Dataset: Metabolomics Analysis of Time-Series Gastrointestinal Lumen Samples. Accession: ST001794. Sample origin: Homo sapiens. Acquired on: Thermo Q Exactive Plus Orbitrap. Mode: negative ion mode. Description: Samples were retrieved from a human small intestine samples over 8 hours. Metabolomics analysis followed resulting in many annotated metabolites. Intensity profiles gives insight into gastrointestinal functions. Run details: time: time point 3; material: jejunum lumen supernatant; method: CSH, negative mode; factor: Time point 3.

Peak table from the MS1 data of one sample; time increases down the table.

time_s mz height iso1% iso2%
188 209.9332 1.3e5 - -
188 470.2665 1.1e5 - -
188 210.9303 5.2e5 - -
189 118.0282 1.4e5 - -
189 268.9003 1.2e5 - -
189 381.2272 8.0e5 29 -
189 493.3344 2.3e5 - -
189 137.0259 2.0e5 - -
189 246.9800 1.6e5 - -
189 213.1355 1.4e5 - -
190 427.2326 7.8e5 - -
190 303.2318 1.2e5 - -
190 197.0472 1.1e5 - -
190 464.3284 7.0e5 - -
190 126.9996 6.7e5 - -
190 491.3574 6.5e5 42 -
190 487.3066 6.0e5 - -
190 449.3106 5.7e5 28 -
190 358.1497 4.7e5 - -
190 419.3182 4.6e5 - -
190 202.9860 2.2e5 - -
190 507.3720 2.1e5 - -
190 394.2613 1.5e5 - -
190 344.1340 1.5e5 - -
190 236.9702 1.4e5 - -
190 316.1030 1.3e5 - -
190 213.0215 1.3e5 - -
191 166.0314 2.1e5 - -
191 269.2474 1.8e5 - -
191 114.5796 1.2e5 - -
191 114.3286 4.5e5 - -
191 212.0924 3.9e5 - -
191 135.0342 3.0e5 - -
191 114.3311 2.2e5 - -
191 171.1375 1.9e5 - -
191 140.9998 8.1e5 - -
191 341.2215 7.5e5 - -
191 459.2235 4.7e5 - -
191 725.5733 3.5e5 - -
191 325.1829 3.3e5 - -
191 483.3259 3.2e5 - -
192 281.9560 7.3e5 - -
192 347.2761 1.8e5 - -
192 345.2804 2.7e5 - -
193 139.0054 7.6e5 - -
193 687.5763 5.6e5 - -
193 319.2395 5.3e5 - -
193 383.2421 7.5e5 - -
193 729.6233 4.6e5 40 -
193 211.2260 3.8e5 - -
194 343.2186 2.1e5 - -
194 417.3208 8.3e5 30 -
194 507.3494 2.8e5 - -
194 393.2759 2.3e5 - -
194 395.2735 1.9e5 - -
195 383.3150 2.2e5 - -
195 447.2162 2.2e5 - -
195 220.0189 1.6e5 - -
195 137.0258 1.5e5 - -
195 213.1355 1.5e5 - -
196 295.2629 2.0e5 - -
196 218.0052 1.1e5 - -
196 284.9893 9.9e4 - -
196 760.5165 4.3e5 55 -
196 445.2198 3.7e5 - -
196 409.2431 2.0e5 - -
196 262.0200 2.0e5 - -
196 393.2932 1.9e5 - -
196 297.1519 1.0e5 - -
196 405.3025 8.9e4 - -
197 469.2640 3.0e5 - -
197 332.2693 1.7e5 - -
197 394.2614 1.5e5 - -
197 213.0207 1.5e5 - -
198 232.9781 2.7e5 - -
198 405.2665 2.4e5 - -
198 407.2623 1.5e5 - -
198 483.2436 1.3e5 - -
198 212.9262 4.0e5 - -
198 137.0259 1.6e5 - -
198 209.9335 1.2e5 - -
198 483.3263 1.3e5 - -
198 156.9958 1.1e5 - -
198 440.9472 9.9e4 - -
199 212.0139 8.2e5 - -
199 393.2766 3.3e5 - -
199 710.5349 2.4e5 - -
199 213.0885 1.5e5 - -
199 148.1116 1.4e5 - -
199 395.2733 1.3e5 - -
199 305.0220 1.0e5 - -
199 496.8884 9.9e4 - -
199 142.0394 9.5e4 - -
199 292.9449 1.4e5 - -
200 236.9704 1.1e5 - -
200 300.9110 9.6e4 - -
200 215.0033 3.4e5 - -
200 334.1055 1.3e5 - -
200 211.0660 1.0e5 - -
200 470.2666 8.7e4 - -
201 215.0808 1.2e5 - -
201 135.0342 2.5e5 - -
201 382.9135 1.2e5 - -
202 137.0258 2.1e5 - -
202 393.2829 2.0e5 - -
202 446.2220 1.5e5 - -
202 426.9319 9.0e4 - -
202 211.2262 1.7e5 - -
203 286.9108 6.7e5 - -
203 414.8858 1.2e5 - -
203 710.5348 1.1e5 - -
203 434.8598 9.8e4 - -
203 114.9346 8.5e4 - -
204 297.2787 4.8e5 22 -
204 213.0181 1.2e5 - -
204 215.0811 1.0e5 - -
204 143.1061 2.6e5 - -
204 335.2943 2.1e5 - -
204 118.0282 1.7e5 - -
204 213.1322 1.3e5 - -
204 394.2868 9.5e4 - -
204 264.0156 9.0e4 - -
205 212.0130 4.8e5 - -
205 215.0809 7.4e4 - -
206 383.3517 9.1e4 - -
207 137.0258 2.0e5 - -
207 212.0481 1.8e5 - -
207 118.9679 8.1e4 - -
207 156.9958 1.0e5 - -
207 214.0799 8.1e5 - -
207 445.3519 3.1e5 - -
207 211.2259 2.7e5 - -
207 374.8932 1.2e5 - -
207 321.9863 9.6e4 - -
207 136.9351 9.1e4 - -
208 311.2944 5.4e5 24 -
208 213.0209 1.5e5 - -
208 227.2005 1.3e5 - -
208 246.9800 1.1e5 - -
209 212.0993 2.1e5 - -
209 434.3370 1.2e5 - -
209 142.9773 1.1e5 - -
210 365.2657 1.0e5 - -
210 344.1345 8.4e4 - -
210 201.0240 7.6e4 - -
210 215.0808 8.7e4 - -
211 234.9743 2.4e5 - -
211 762.5327 1.2e5 - -
211 209.9332 1.1e5 - -
211 135.0342 2.2e5 - -
212 213.0889 1.7e5 - -
212 346.8770 1.0e5 - -
212 482.3314 1.5e5 - -
212 447.2167 1.4e5 - -
212 171.1011 1.1e5 - -
213 226.0896 1.5e5 - -
213 694.4644 2.9e5 39 -
213 210.9303 5.3e5 - -
213 431.3359 4.2e5 27 -
213 407.2918 1.4e5 - -
213 215.0810 9.2e4 - -
214 450.3127 1.0e5 - -
214 409.2893 1.0e5 - -
214 137.0259 2.2e5 - -
214 213.0178 1.3e5 - -
214 366.9921 9.4e4 - -
214 366.8844 9.2e4 - -
214 211.0660 9.1e4 - -
214 118.9679 8.8e4 - -
215 397.3308 3.3e5 - -
215 446.2220 1.1e5 - -
215 323.2942 1.6e5 - -
216 212.0135 6.3e5 - -
216 213.1349 1.4e5 - -
216 141.0124 1.1e5 - -
217 212.0482 1.4e5 - -
217 387.0249 9.0e4 - -
217 135.0342 2.4e5 - -
217 299.0051 1.3e5 - -
217 370.8674 1.3e5 - -
217 215.0811 1.0e5 - -
218 287.9102 1.2e5 - -
218 270.8974 9.9e4 - -
219 137.0259 1.7e5 - -
219 655.4192 1.5e5 - -
219 288.9077 3.8e5 - -
219 446.2226 1.2e5 - -
220 339.3255 4.1e5 26 -
220 316.1030 9.4e4 - -
220 583.3749 1.8e5 - -
220 213.0886 1.6e5 - -
220 116.9269 1.5e5 - -
220 213.1361 1.3e5 - -
220 212.1027 1.2e5 - -
220 418.9117 1.1e5 - -
220 215.0812 1.1e5 - -
220 175.9516 9.4e4 - -
220 334.1055 8.3e4 - -
221 234.9196 3.4e5 - -
221 268.9003 1.2e5 - -
221 300.9112 1.2e5 - -
221 284.9894 1.1e5 - -
221 212.0475 1.6e5 - -
222 291.0066 1.6e5 - -
222 211.2260 2.1e5 - -
223 126.9996 7.5e5 - -
223 374.8933 1.6e5 - -
223 142.0394 9.0e4 - -
224 744.5234 2.0e5 44 -
224 483.3262 1.6e5 - -
224 114.9347 9.9e4 - -
224 213.0878 1.7e5 - -
224 396.3468 1.3e5 - -
224 197.0473 1.1e5 - -
224 482.3313 1.6e5 - -
224 213.1328 1.3e5 - -
225 459.3254 1.3e5 - -
225 332.2694 9.9e4 - -
226 369.2522 2.2e5 - -
226 171.1376 1.5e5 - -
227 393.2974 5.8e5 26 -
227 407.2819 4.3e5 - -
227 485.2592 1.3e5 - -
227 409.2774 2.4e5 - -
227 379.2810 1.8e5 - -
227 364.8878 1.1e5 - -
228 213.1357 1.6e5 - -
229 137.0259 1.8e5 - -
229 236.9703 9.8e4 - -
229 211.0660 8.6e4 - -
230 794.5073 1.7e5 - -
230 213.0208 1.6e5 - -
230 292.8904 2.7e5 - -
230 212.0993 2.0e5 - -
231 694.5397 1.1e5 - -
231 215.0802 9.7e4 - -
233 310.9010 2.3e5 - -
233 609.3907 1.0e5 - -
234 135.0341 2.3e5 - -
234 126.9996 8.1e5 - -
235 778.5128 1.4e5 - -
236 264.0157 8.2e4 - -
236 298.1289 1.1e5 - -
236 450.3132 1.0e5 - -
236 212.9262 3.3e5 - -
236 215.0809 8.8e4 - -
237 211.2264 2.6e5 - -
237 363.3257 1.8e5 - -
237 201.0241 9.6e4 - -
238 213.1323 1.4e5 - -
238 215.0806 8.6e4 - -
239 913.5810 4.3e5 60 -
239 370.8673 1.2e5 - -
240 951.5736 7.8e5 66 51
240 246.9801 8.8e4 - -
240 978.5918 8.7e4 - -
241 393.2832 1.4e5 - -
241 358.9448 1.3e5 - -
241 226.0896 9.8e4 - -
242 199.1692 1.3e5 - -
242 284.9893 1.0e5 - -
242 508.3476 9.2e4 - -
242 297.9965 1.7e5 - -
242 507.3753 1.2e5 - -
243 611.4067 1.7e5 - -
243 442.3966 1.7e5 - -
243 425.3625 9.2e4 - -
243 135.0342 2.5e5 - -
243 635.4515 1.2e5 - -
243 386.3417 1.2e5 - -
243 175.9516 9.9e4 - -
244 212.0134 6.7e5 - -
245 213.0887 1.4e5 - -
245 118.9679 9.9e4 - -
245 325.3101 6.2e5 21 -
245 533.3858 1.7e5 - -
245 374.8932 1.5e5 - -
245 116.9269 1.4e5 - -
245 441.2793 1.0e5 - -
246 213.0198 1.5e5 - -
246 292.9447 1.3e5 - -
246 364.8879 1.2e5 - -
246 164.0451 9.6e4 - -
246 137.0259 2.0e5 - -
246 414.8857 1.5e5 - -
247 218.9623 7.7e4 - -
248 212.0143 8.6e5 - -
248 351.3258 1.8e5 - -
248 425.3623 1.6e5 - -
248 143.0196 9.3e4 - -
249 213.0890 1.6e5 - -
249 648.3688 1.1e5 - -
249 496.8879 9.0e4 - -
249 305.0221 1.3e5 - -
250 171.1012 1.5e5 - -
250 218.0053 1.0e5 - -
250 212.0481 1.5e5 - -
250 400.8702 9.9e4 - -
251 211.2261 2.4e5 - -
251 142.9773 8.5e4 - -
251 126.9996 8.3e5 - -
251 115.9191 9.4e4 - -
251 213.0185 1.4e5 - -
251 447.2169 1.2e5 - -
252 733.5483 3.8e5 43 -
252 148.1116 1.5e5 - -
252 269.2478 1.2e5 - -
252 230.0479 9.9e4 - -
252 559.3050 9.8e4 - -
252 394.2615 1.4e5 - -
252 146.9644 9.2e4 - -
253 140.9998 8.0e5 - -
254 127.0000 7.2e5 - -
254 828.5606 4.1e5 50 -
254 137.0257 1.0e5 - -
254 213.0889 1.7e5 - -
256 212.0481 2.0e5 - -
257 325.1831 1.8e5 - -
257 115.9190 1.1e5 - -
258 174.9522 8.3e5 - -
258 370.2426 1.8e5 - -
258 137.0259 1.7e5 - -
258 393.2833 1.6e5 - -
258 393.2947 1.2e5 - -
258 449.3108 8.2e5 28 -
258 199.1691 6.0e5 16 -
258 501.3780 5.3e5 - -
258 368.2458 4.7e5 - -
258 439.2819 4.5e5 31 43
258 378.2746 2.8e5 - -
258 507.3727 2.3e5 - -
258 419.3183 2.2e5 25 -
258 311.1676 1.9e5 - -
258 445.3523 1.7e5 - -
258 344.1344 1.6e5 - -
258 759.5637 1.6e5 - -
258 648.3687 1.3e5 - -
258 434.3368 1.1e5 - -
258 293.1747 3.5e5 18 -
258 559.4005 3.3e5 - -
258 545.3849 2.3e5 - -
258 213.1356 1.5e5 - -
258 334.1055 1.3e5 - -
258 215.0814 1.3e5 - -
258 240.9445 1.2e5 - -
258 403.3053 1.1e5 - -
258 409.3098 1.1e5 - -
259 135.0342 2.3e5 - -
259 197.0473 1.8e5 - -
259 156.9958 1.2e5 - -
259 316.1031 1.1e5 - -
259 391.2722 8.2e4 - -
259 159.9741 2.1e5 - -
259 230.0479 1.6e5 - -
259 118.0281 1.4e5 - -
260 139.0054 4.8e5 - -
260 220.0189 1.4e5 - -
260 126.9997 8.7e5 - -
260 396.9293 1.5e5 - -
260 508.3477 1.5e5 - -
260 276.9421 1.2e5 - -
260 209.9334 1.1e5 - -
261 116.9708 2.3e5 - -
261 213.0177 1.1e5 - -
261 284.9895 1.0e5 - -
261 215.0807 8.3e4 - -
261 381.3724 3.4e5 39 -
261 212.1351 2.5e5 - -
262 137.0259 1.9e5 - -
263 215.0814 9.2e4 - -
263 364.8880 1.1e5 - -
263 146.9644 9.0e4 - -
264 299.0051 9.8e4 - -
264 516.4172 1.1e5 - -
265 421.3286 1.7e5 - -
265 213.0220 1.5e5 - -
265 212.0449 1.4e5 - -
266 214.0798 8.5e5 - -
266 212.0925 4.9e5 - -
266 453.3127 3.9e5 42 37
266 212.0515 2.6e5 - -
266 212.0992 2.4e5 - -
266 199.1692 1.2e5 - -
266 463.3421 3.2e5 39 -
266 435.3130 9.1e4 - -
266 477.3573 3.0e5 - -
266 478.3602 1.8e5 - -
266 382.9140 1.1e5 - -
267 365.3410 7.6e5 26 -
267 370.8674 1.3e5 - -
267 156.9794 9.1e4 - -
267 336.9088 1.2e5 - -
267 175.9517 1.1e5 - -
267 236.9704 9.9e4 - -
268 212.0139 8.7e5 - -
268 212.1093 1.1e5 - -
269 213.0189 1.6e5 - -
269 747.5636 1.3e5 - -
269 496.8887 1.1e5 - -
269 212.0511 2.2e5 - -
